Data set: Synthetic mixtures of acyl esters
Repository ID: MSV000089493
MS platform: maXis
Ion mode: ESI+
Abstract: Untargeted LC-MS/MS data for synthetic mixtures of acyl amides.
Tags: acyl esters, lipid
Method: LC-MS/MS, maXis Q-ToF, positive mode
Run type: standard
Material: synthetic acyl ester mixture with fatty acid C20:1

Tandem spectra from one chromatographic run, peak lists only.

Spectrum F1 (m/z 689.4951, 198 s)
# > 50 %
345.2393 367.2454
# 20–50 %
368.2452
# 5–20 %
193.0854 346.2434 347.2596 365.1465 365.1970 365.2732 367.1735 368.2075 369.1214 369.1521 379.2175 381.2352 385.2375 398.2290 669.4629

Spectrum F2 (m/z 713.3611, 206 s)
# > 50 %
345.2397
# 20–50 %
223.1312 346.2413 393.2608
# 5–20 %
321.2410 391.1064 391.2453 394.2642
# ≤ 5 %
347.2473 349.2071 381.2563 389.2650 391.2775 392.1069 393.1905 395.1736 395.2745 711.4348

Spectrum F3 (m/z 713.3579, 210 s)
# > 50 %
345.2396
# 20–50 %
393.2617
# 5–20 %
223.1290 346.2450 391.1077 394.2659
# ≤ 5 %
379.2224 391.2507 392.1122 395.2773 439.2608

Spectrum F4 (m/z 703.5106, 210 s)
# > 50 %
345.2397
# 20–50 %
346.2428 381.2609
# 5–20 %
347.2498 377.2652 379.1984 379.2794 381.2925 382.2651 396.1920
# ≤ 5 %
343.2266 377.1738 378.1826 378.2692 380.1878 383.1836 383.2673 395.1902

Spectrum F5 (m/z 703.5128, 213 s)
# > 50 %
345.2395
# 20–50 %
346.2427 381.2610
# 5–20 %
379.1992 382.2651
# ≤ 5 %
343.2245 347.2490 377.2661 378.2682 379.2477 379.2795 381.1957 383.1669 383.2638 396.1923 397.1924

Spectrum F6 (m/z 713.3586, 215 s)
# > 50 %
345.2396 393.2616
# 20–50 %
223.1297 346.2445 391.1069
# 5–20 %
347.2511 392.1120 394.2661 395.2771
# ≤ 5 %
224.1313 305.2448 391.2817 393.1868 395.2426

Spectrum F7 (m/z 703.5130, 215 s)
# > 50 %
345.2405 381.2613
# 20–50 %
346.2429
# 5–20 %
379.2015 381.2055 382.2629
# ≤ 5 %
343.2264 347.2495 377.2670 378.2728 379.2765 380.2021

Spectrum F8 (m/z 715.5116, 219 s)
# > 50 %
345.2397 395.2750
# 5–20 %
209.1150 346.2428 391.2826 393.2632 393.3135 395.1656 396.2787 397.2285
# ≤ 5 %
223.1287 305.2429 363.2430 381.2545 391.2403 393.1917 394.2635 397.1819

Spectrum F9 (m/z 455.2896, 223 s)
# > 50 %
419.3150
# 20–50 %
193.0847 296.2937 305.2526 363.2384 377.1731 379.2119 420.3210 453.2963 453.3214

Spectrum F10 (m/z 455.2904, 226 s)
# > 50 %
419.3119 420.3140
# 20–50 %
147.1116 193.0821 223.1325 296.2914 345.2399 363.2375 453.3175
# 5–20 %
209.0816 379.2179

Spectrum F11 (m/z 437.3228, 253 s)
# > 50 %
437.3246
# 5–20 %
145.1035 181.0832 201.1656 223.1311 251.1621 281.1745 295.1869 305.2601 322.2753 323.2611 378.3374 403.2836 435.1965 435.3095
# ≤ 5 %
359.1690

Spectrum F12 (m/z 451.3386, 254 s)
# > 50 %
451.3402
# 5–20 %
161.1328 209.0750 221.0722 251.1610 261.1478 265.1750 279.1916 293.1771 293.2076 295.1914 305.2436 311.1863 321.2441 341.2283 393.2598 419.3138 449.2927

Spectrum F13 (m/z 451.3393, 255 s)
# > 50 %
451.3414
# 5–20 %
159.1177 161.1347 163.1468 185.1332 193.0862 195.0992 265.1047 279.1897 295.1888 335.2077 365.2336 449.3225

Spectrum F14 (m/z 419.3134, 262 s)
# > 50 %
419.3126
# 5–20 %
417.2955
# ≤ 5 %
151.1075 175.1491 317.2536 341.1075 355.2172 363.2239 403.3266

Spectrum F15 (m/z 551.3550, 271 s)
# > 50 %
279.1929
# 20–50 %
223.1299 280.1960
# 5–20 %
179.1038 269.1346 321.2393 549.3806
# ≤ 5 %
195.1008 219.1311 224.1319 249.1063 251.1263 305.1351 345.2362 346.2439 394.2657 548.3849 549.3032

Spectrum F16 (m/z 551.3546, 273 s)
# > 50 %
279.1930
# 20–50 %
223.1287
# 5–20 %
147.1154 149.1342 269.1332 280.1976 549.2903 549.3770 551.3467
# ≤ 5 %
179.1040 211.0939 251.1256 277.1407 305.2491 321.2420 355.2638 493.3052 548.3905

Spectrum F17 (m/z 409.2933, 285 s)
# > 50 %
409.2925
# 20–50 %
250.1775
# 5–20 %
178.1163 181.0842 407.3067
# ≤ 5 %
164.1045 221.1554 235.1637 266.1694 267.1766 277.1448 293.2236 337.3143

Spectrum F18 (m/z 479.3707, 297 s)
# > 50 %
479.3694
# 5–20 %
295.1872 477.3555
# ≤ 5 %
197.1155 213.1835 223.0933 239.1237 265.1778 267.1548 279.1547 305.2494 307.2285 321.2406 323.2551 421.2891 445.3297 476.3386 477.2768

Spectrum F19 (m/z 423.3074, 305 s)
# > 50 %
423.3083
# 5–20 %
223.1304
# ≤ 5 %
149.1327 181.0815 183.0969 197.1134 224.1308 225.1439 235.1694 237.1064 295.2168 421.2165 421.3259

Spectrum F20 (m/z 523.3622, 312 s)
# > 50 %
269.1372 523.3606
# 5–20 %
149.1309 151.1095 155.0649 179.1032 223.1046 270.1371 279.1961 305.2471 321.2423 322.2502 391.2755 521.3815
# ≤ 5 %
187.1479 363.2498 520.3661

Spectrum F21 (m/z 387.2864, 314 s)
# > 50 %
387.2894
# 5–20 %
296.3313 345.2385 346.2419
# ≤ 5 %
195.1011 255.1222 285.0042 310.3083 370.3394

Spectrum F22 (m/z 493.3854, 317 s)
# > 50 %
493.3840
# 5–20 %
207.1740 209.0785 211.1290 263.1992 265.1763 279.1889 305.2443 323.2539 421.2932 490.3727 491.3247 491.3698
# ≤ 5 %
177.1626 205.1603 209.1157 235.1261 435.3084

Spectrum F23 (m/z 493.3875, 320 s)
# > 50 %
493.3856
# 5–20 %
147.1124 149.1340 205.0828 207.1722 208.1759 209.0795 251.1670 279.1957 295.1846 305.2510 321.2411 323.2560 421.2974 491.3686
# ≤ 5 %
153.1233 183.1007 187.1480

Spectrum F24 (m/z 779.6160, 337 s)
# > 50 %
401.3037 503.3716
# 20–50 %
305.2459 338.3409 389.3024 391.3147 402.3044 485.3599 779.6171
# 5–20 %
153.1247 353.1547 355.2688 390.3052 392.3246 427.2917 465.3554 486.3615 777.5636

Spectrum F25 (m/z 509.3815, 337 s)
# > 50 %
507.4026
# 20–50 %
207.1737 305.2466
# 5–20 %
153.1269 163.0734 181.0845 189.1633 209.0778 251.1604 277.2527 279.1956 295.1869 306.2520 323.2545 435.3107 475.3350 507.3241 509.3792

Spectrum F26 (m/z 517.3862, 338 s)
# > 50 %
321.2400
# 20–50 %
517.3801
# 5–20 %
195.1011 305.2492 322.2446 347.2556 515.3707
# ≤ 5 %
147.1159 153.1233 181.1582 211.0943 239.1575 325.1660 341.2240 345.2419 363.2531 514.3945 515.2894

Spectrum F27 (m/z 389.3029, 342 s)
# > 50 %
149.0227 389.3027
# 5–20 %
150.0274 312.3251 347.2570
# ≤ 5 %
165.0915 167.0308 313.3236 348.2627

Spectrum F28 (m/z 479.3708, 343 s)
# > 50 %
479.3719
# 20–50 %
477.3554
# 5–20 %
437.3238
# ≤ 5 %
177.0861 193.0835 209.0786 223.0883 249.1466 293.1344 295.1542 305.2502 345.2443

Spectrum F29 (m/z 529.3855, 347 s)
# > 50 %
345.2397 529.3885
# 20–50 %
346.2437
# 5–20 %
147.1145 148.1191 153.1234 154.1306 165.0549 181.0818 259.1292 267.1192 305.2492 321.2381 341.2216 347.2388 527.2831 527.3693
# ≤ 5 %
303.2328

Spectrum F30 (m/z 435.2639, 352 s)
# > 50 %
435.2649
# 5–20 %
207.1692 305.2451
# ≤ 5 %
298.3384 338.3465 360.3244 401.3010 433.3040

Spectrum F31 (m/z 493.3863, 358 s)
# > 50 %
493.3879
# 20–50 %
491.3695
# 5–20 %
451.3368
# ≤ 5 %
145.1042 149.1332 163.1459 167.0702 177.1636 187.1537 193.0814 200.1670 207.1765 223.1664 237.1088 251.1232 305.2447 309.1315 435.2205

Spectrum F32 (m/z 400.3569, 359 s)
# > 50 %
400.3567
# 20–50 %
176.1075
# 5–20 %
162.0901 190.1212 204.1381 209.0792 218.1526 232.1684 260.1989 274.2207 288.2319 299.0612 300.0620 309.2744 316.2681 322.2750 330.2810 344.2996

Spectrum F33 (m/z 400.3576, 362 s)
# > 50 %
400.3567
# 20–50 %
299.0596
# 5–20 %
162.0872 176.1054 190.1210 204.1381 218.1550 219.1566 232.1700 246.1857 281.0521 283.0289 288.2339 300.0612 301.0605 302.2463 330.2801 344.2950

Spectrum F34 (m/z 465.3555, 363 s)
# > 50 %
465.3543
# 5–20 %
147.1203 235.1328 237.1057 240.2313 335.1843 386.3425 387.3434 463.2667 463.3706
# ≤ 5 %
163.1474 212.1994 223.0942 277.1454 279.1548 293.1373 403.2115

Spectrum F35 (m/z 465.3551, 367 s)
# > 50 %
465.3539
# 5–20 %
172.1333 226.2170 307.2224 462.3663 463.3651
# ≤ 5 %
161.0968 165.0518 174.1538 175.1465 181.1215 223.0928 237.1042 239.0551 240.2302 291.1635 299.0530 327.2236

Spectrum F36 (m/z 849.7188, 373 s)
# > 50 %
380.3887
# 20–50 %
381.3914 473.3595
# 5–20 %
197.1499 209.0763 211.1337 339.1397 395.1704 395.2106 397.1809 402.3705 471.3433 474.3618 474.3913 475.3817 479.3673 673.4865 847.5810

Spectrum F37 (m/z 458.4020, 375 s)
# > 50 %
380.3885
# 20–50 %
381.3922
# ≤ 5 %
153.1265 156.1389 166.0081 170.1537 184.1705 198.1869 212.1995 240.2344 268.2602 345.2465 382.3996 455.3506

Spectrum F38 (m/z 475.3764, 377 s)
# > 50 %
475.3794
# 20–50 %
473.3484
# 5–20 %
279.1915 350.3420
# ≤ 5 %
165.1051 277.1386 289.2512 351.3456 403.3105 436.4876 472.4880

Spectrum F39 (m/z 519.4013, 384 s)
# > 50 %
519.4005
# 20–50 %
517.3732
# 5–20 %
477.3586
# ≤ 5 %
147.1170 149.1358 151.1149 163.1089 179.1058 187.1465 197.1135 212.2030 255.1132 299.0652 305.2492 324.3286 373.3117 516.4532

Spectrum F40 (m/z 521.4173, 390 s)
# > 50 %
521.4178
# 5–20 %
153.1277 197.1135 225.0428 309.2033 391.2799 518.3842 519.4010
# ≤ 5 %
155.0310 171.1370 198.1185 223.0631 299.0630 305.2480 347.2907 376.3352 392.2890 479.3729

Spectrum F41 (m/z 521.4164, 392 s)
# > 50 %
521.4162
# 5–20 %
183.0982 197.1141 223.0622 225.0444 299.0620 309.2044 391.2831 392.2865 519.3964
# ≤ 5 %
167.0872 198.1222 277.1425 281.0548 300.0594 347.2923 479.3682 518.3815

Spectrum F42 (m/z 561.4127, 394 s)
# > 50 %
561.4125
# 5–20 %
251.1246 447.3449
# ≤ 5 %
149.1316 155.0673 252.1274 255.1536 269.1395 279.1903 295.1935 307.2648 448.3480 449.3535 558.4247 559.4303

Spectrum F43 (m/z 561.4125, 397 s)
# > 50 %
561.4121
# 5–20 %
251.1250 447.3442
# ≤ 5 %
252.1310 448.3479 449.3555 559.4305

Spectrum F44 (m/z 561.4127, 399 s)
# > 50 %
561.4130
# 5–20 %
251.1253 447.3457 448.3492
# ≤ 5 %
155.0672 252.1291 269.1346 295.1889 333.2756 449.3521 559.4327

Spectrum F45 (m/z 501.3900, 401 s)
# > 50 %
149.1327 159.1144 177.1654 195.1719 208.1307 233.2265 345.2421

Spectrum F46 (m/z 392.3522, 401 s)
# > 50 %
156.1370 170.1547 282.2794 310.3118 364.3530
# 20–50 %
163.1486 184.1710 198.1825 212.1982 226.2129 240.2345 268.2633 324.3272 338.3398

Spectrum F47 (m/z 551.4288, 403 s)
# > 50 %
551.4282
# 5–20 %
265.1755 307.2249 549.4446
# ≤ 5 %
153.1258 223.1292 225.1454 251.1617 253.1800 267.1952 279.1956 281.2090 293.2100 305.2433 321.2394 449.3231 548.4382 549.2845

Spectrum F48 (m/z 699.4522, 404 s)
# > 50 %
305.2472
# 20–50 %
207.1719 306.2505
# 5–20 %
149.1310 163.1470 177.1629 277.2532 287.2353 323.2602 337.2537 354.2807
# ≤ 5 %
147.1157 159.1142 161.1308 208.1754 213.1630 235.1706 697.5302

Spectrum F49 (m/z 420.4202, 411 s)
# > 50 %
420.4204
# 5–20 %
226.2148
# ≤ 5 %
156.1371 184.1671 198.1848 212.1982 227.2186 240.2303 254.2464 268.2620 282.2796 296.2906 308.2940 310.3092 322.3125 324.3261 338.3450 352.3594

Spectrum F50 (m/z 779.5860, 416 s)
# > 50 %
355.2621
# 5–20 %
195.1726 259.1705 273.1834 305.2437 319.2411 338.2541 356.2690 373.2731 374.2770 777.5171

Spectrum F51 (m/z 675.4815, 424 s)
# > 50 %
675.4815
# 20–50 %
251.1250 561.4131
# 5–20 %
365.1936 366.1959 380.3899 447.3438 562.4185
# ≤ 5 %
149.1289 163.1462 245.1587 252.1297 291.2355 301.3002 367.2036 381.3938 448.3489 563.4217

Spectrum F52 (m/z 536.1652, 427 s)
# > 50 %
299.0614
# 20–50 %
149.0440 167.0547 281.0514 300.0617 344.9763 415.0377
# 5–20 %
147.0660 212.2016 225.0435 226.2154 239.0952 243.2427 296.2964 301.0591 313.3211 328.3255 359.0315

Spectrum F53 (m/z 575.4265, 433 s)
# > 50 %
575.4245
# 5–20 %
265.1408 267.1580 447.3433 448.3485 573.4532
# ≤ 5 %
207.1762 266.1424 268.2648 279.1882 286.2721 287.2714 295.2261 305.2493 573.4105

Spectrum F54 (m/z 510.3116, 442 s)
# > 50 %
248.1639 510.3126
# 20–50 %
198.1843
# 5–20 %
249.1674 398.1871
# ≤ 5 %
163.1484 181.1590 199.1891 216.1969 254.2478 399.1870 436.4532 507.3250

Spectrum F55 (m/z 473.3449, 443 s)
# > 50 %
473.3445
# 5–20 %
471.3262

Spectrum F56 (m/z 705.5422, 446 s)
# > 50 %
705.5430
# 20–50 %
395.2560
# 5–20 %
393.2264 396.2632 397.2617 703.5154
# ≤ 5 %
157.1068 305.2506 353.3624 475.3786 702.5251 703.4583

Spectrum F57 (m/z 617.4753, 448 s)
# > 50 %
617.4759
# 5–20 %
307.1880 475.3741
# ≤ 5 %
163.1494 277.2502 291.2358 308.1889 310.3103 328.3222 329.3290 447.3469 448.3528 476.3776 503.4049 540.0037 585.4882 614.4908 615.5015

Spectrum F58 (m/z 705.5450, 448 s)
# > 50 %
705.5419
# 20–50 %
395.2557
# 5–20 %
396.2564 703.5142
# ≤ 5 %
251.1189 356.2607 393.2260 397.2636 589.4506

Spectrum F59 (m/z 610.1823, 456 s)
# > 50 %
239.0934 285.0084 355.0696
# 20–50 %
167.0555 221.0851 299.0607 356.0703 357.0662 418.9930
# 5–20 %
149.0452 240.0950 267.0033 281.0505 303.0189 373.0788 400.9813 607.4345 607.4985

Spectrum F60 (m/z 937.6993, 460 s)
# > 50 %
291.2318 331.2258 607.4713 901.7264 902.7283 937.7050
# 20–50 %
193.1576 292.2353 309.2401 313.2129 567.4379 568.4465 608.4717
# 5–20 %
149.1309 277.2502 317.2482 862.6984 903.7213
